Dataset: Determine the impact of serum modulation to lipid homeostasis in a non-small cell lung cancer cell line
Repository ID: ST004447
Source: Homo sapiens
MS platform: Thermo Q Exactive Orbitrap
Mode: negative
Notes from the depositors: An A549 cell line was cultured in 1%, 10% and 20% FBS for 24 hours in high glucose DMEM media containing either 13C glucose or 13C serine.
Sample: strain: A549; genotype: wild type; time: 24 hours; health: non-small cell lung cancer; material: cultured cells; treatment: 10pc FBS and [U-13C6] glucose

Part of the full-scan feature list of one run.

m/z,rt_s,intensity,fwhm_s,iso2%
879.151,106,2.0e6,15,8
509.117,106,1.1e6,13,-
751.124,106,1.1e6,14,-
958.216,106,6.7e5,15,-
687.110,106,4.4e5,14,-
1038.124,106,4.1e5,15,13
1057.140,106,3.3e5,18,12
829.185,107,3.1e6,15,4
929.112,107,3.8e5,17,9
865.099,107,3.2e5,18,9
893.199,108,2.5e6,16,5
1007.179,108,2.2e6,15,11
1135.206,108,1.9e6,15,12
1121.154,108,2.9e5,17,-
1071.193,108,2.1e6,15,11
1021.226,108,1.8e6,15,7
1085.240,108,1.5e6,15,-
1149.253,108,1.2e6,15,7
1199.219,108,1.2e6,15,-
1102.139,108,4.1e5,16,17
993.126,108,3.5e5,18,-
957.213,109,2.1e6,15,-
1166.152,110,3.5e5,17,-
311.169,111,5.5e5,36,-
219.845,119,5.6e5,8,-
255.822,119,5.3e5,7,-
257.819,119,5.3e5,7,-
339.916,119,4.3e5,7,95
221.842,119,3.7e5,7,-
299.866,119,3.1e5,8,-
297.869,119,3.2e5,8,-
325.185,121,4.7e5,55,-
207.837,121,4.2e5,12,-
205.840,121,3.9e5,12,-
883.172,126,9.1e5,20,25
947.186,126,7.8e5,20,25
1011.199,126,6.7e5,19,27
1139.226,126,5.0e5,18,24
693.109,126,3.0e5,19,28
755.144,127,1.1e6,21,-
1075.213,127,5.8e5,18,22
218.104,127,3.2e5,16,-
691.130,128,1.1e6,21,-
819.157,128,1.0e6,21,26
563.102,128,5.1e5,20,-
627.116,130,9.4e5,21,-
757.141,130,3.0e5,20,-
223.050,131,5.9e5,21,-
223.069,131,4.6e5,20,-
221.053,131,1.8e6,22,-
278.118,139,3.9e5,17,-
293.177,159,3.2e5,37,-
540.332,364,5.0e5,50,-
502.321,421,3.0e5,48,-
782.162,461,3.4e5,602,-
718.148,461,3.0e5,608,-
471.326,478,3.7e5,41,-
974.204,495,3.0e5,560,-
568.364,574,9.9e5,35,-
910.190,642,3.6e5,561,-
846.177,642,3.5e5,596,-
499.357,705,3.5e5,22,-
465.305,796,1.2e6,13,4
865.510,904,4.0e6,9,18
871.530,904,2.7e6,8,14
868.520,904,8.8e5,8,29
867.526,924,4.8e5,7,26
873.546,924,3.0e5,7,22
867.526,946,4.5e5,8,24
754.302,948,2.4e6,7,5
943.166,948,1.3e6,324,-
1008.182,948,5.3e5,323,-
921.163,948,3.0e5,294,-
815.138,951,1.1e6,308,-
751.125,952,7.6e5,307,-
1007.180,952,1.3e6,332,-
1072.196,953,5.1e5,333,-
687.111,953,3.2e5,301,-
879.152,954,1.3e6,323,-
1136.209,954,4.9e5,331,-
816.140,954,3.7e5,312,-
944.169,955,5.0e5,333,-
724.518,958,3.0e5,10,14
754.302,962,2.5e6,7,5
534.303,962,5.2e5,6,-
1071.194,962,1.2e6,333,-
1135.207,962,1.0e6,339,-
1199.220,962,6.4e5,339,-
750.534,966,3.1e5,10,13
854.297,974,4.6e5,10,-
825.545,974,9.4e5,8,20
819.525,975,1.5e6,8,18
822.535,975,3.7e5,9,31
719.539,975,1.9e6,8,11
754.301,978,1.9e6,6,5
484.306,978,5.4e5,6,-
722.502,980,3.3e5,10,21
745.555,987,3.0e6,9,13
813.544,987,2.8e5,9,17
754.612,987,1.5e6,8,9
753.582,987,3.0e5,8,94
951.244,988,3.0e5,10,61
759.556,989,3.2e5,20,82
751.529,989,5.5e5,19,-
757.549,989,2.8e5,20,-
710.507,995,8.6e5,6,9
854.297,997,4.8e5,5,-
755.143,998,4.2e5,638,-
819.157,998,3.9e5,654,-
748.519,1000,6.4e5,20,-
899.653,1006,1.8e6,6,14
777.545,1007,9.4e5,23,20
774.535,1007,7.7e5,29,18
691.129,1009,3.9e5,634,-
733.555,1012,1.8e6,8,12
854.297,1012,3.2e5,5,-
736.497,1013,5.3e5,6,17
739.507,1013,3.1e5,7,18
886.552,1016,5.7e5,7,26
627.116,1016,3.2e5,265,-
835.588,1021,3.4e5,10,96
827.561,1021,8.9e5,10,-
824.551,1022,1.4e6,10,-
947.185,1022,3.5e5,639,-
765.544,1024,4.2e5,18,18
737.596,1025,1.6e6,6,10
851.571,1025,5.1e5,10,-
1025.264,1025,4.0e5,7,81
1011.198,1025,3.3e5,155,-
1075.212,1030,3.2e5,139,-
767.566,1030,9.5e5,9,9
883.171,1031,3.9e5,655,-
736.497,1031,9.2e5,6,17
739.507,1031,6.4e5,6,22
762.534,1031,5.6e5,20,14
549.526,1034,3.2e5,8,-
765.524,1035,1.3e6,8,21
762.514,1036,2.1e6,7,18
791.561,1036,4.7e5,17,-
694.486,1037,5.0e5,6,13
774.534,1039,7.5e5,8,-
800.551,1039,5.5e5,14,22
788.550,1039,4.0e5,18,-
679.512,1039,9.7e5,6,8
803.561,1039,5.6e5,35,23
883.548,1042,4.3e5,8,-
805.530,1042,3.3e5,9,39
763.624,1043,9.1e5,8,80
865.618,1043,5.0e5,12,-
823.586,1043,3.4e5,9,91
753.591,1043,4.0e6,8,-
687.549,1043,2.7e6,8,13
751.584,1043,2.6e6,8,-
853.577,1043,1.6e6,12,-
737.542,1043,1.5e6,8,-
861.604,1043,6.5e5,12,103
767.637,1043,6.4e5,7,65
859.597,1043,4.7e5,11,-
860.601,1043,4.5e5,10,-
821.578,1043,3.1e5,8,-
858.594,1043,3.1e5,9,-
747.571,1044,4.7e7,8,15
755.597,1044,5.2e6,8,91
759.610,1044,3.3e6,8,52
815.559,1044,3.1e6,9,12
850.567,1044,2.4e6,9,17
764.561,1044,3.8e5,8,-
750.534,1047,5.6e6,9,19
753.544,1047,3.2e6,9,41
761.571,1047,3.1e6,8,91
759.564,1047,2.7e6,9,-
760.568,1047,2.6e6,8,-
758.561,1047,2.4e6,9,-
765.584,1047,2.1e6,8,76
757.558,1047,1.9e6,8,-
756.554,1047,1.8e6,9,-
879.593,1047,1.5e6,10,28
773.611,1047,9.2e5,8,57
876.583,1047,1.5e6,9,24
769.597,1047,1.4e6,9,87
818.522,1048,3.3e5,8,28
738.539,1048,1.7e6,6,14
803.297,1049,3.2e5,6,-
808.555,1050,3.7e5,9,-
577.511,1051,4.7e5,6,34
541.533,1051,3.2e5,6,-
587.540,1051,4.1e6,5,7
782.570,1052,3.0e6,17,-
586.534,1052,3.0e5,6,-
785.580,1053,5.7e6,16,-
783.574,1053,3.8e6,16,-
782.643,1053,1.1e6,7,11
844.538,1053,9.3e5,18,19
847.548,1053,8.5e5,12,26
719.538,1053,4.4e5,14,-
855.575,1053,3.7e5,8,-
857.581,1053,3.6e5,8,-
838.260,1053,3.5e5,7,27
791.600,1053,4.2e6,16,53
795.613,1053,1.4e6,16,79
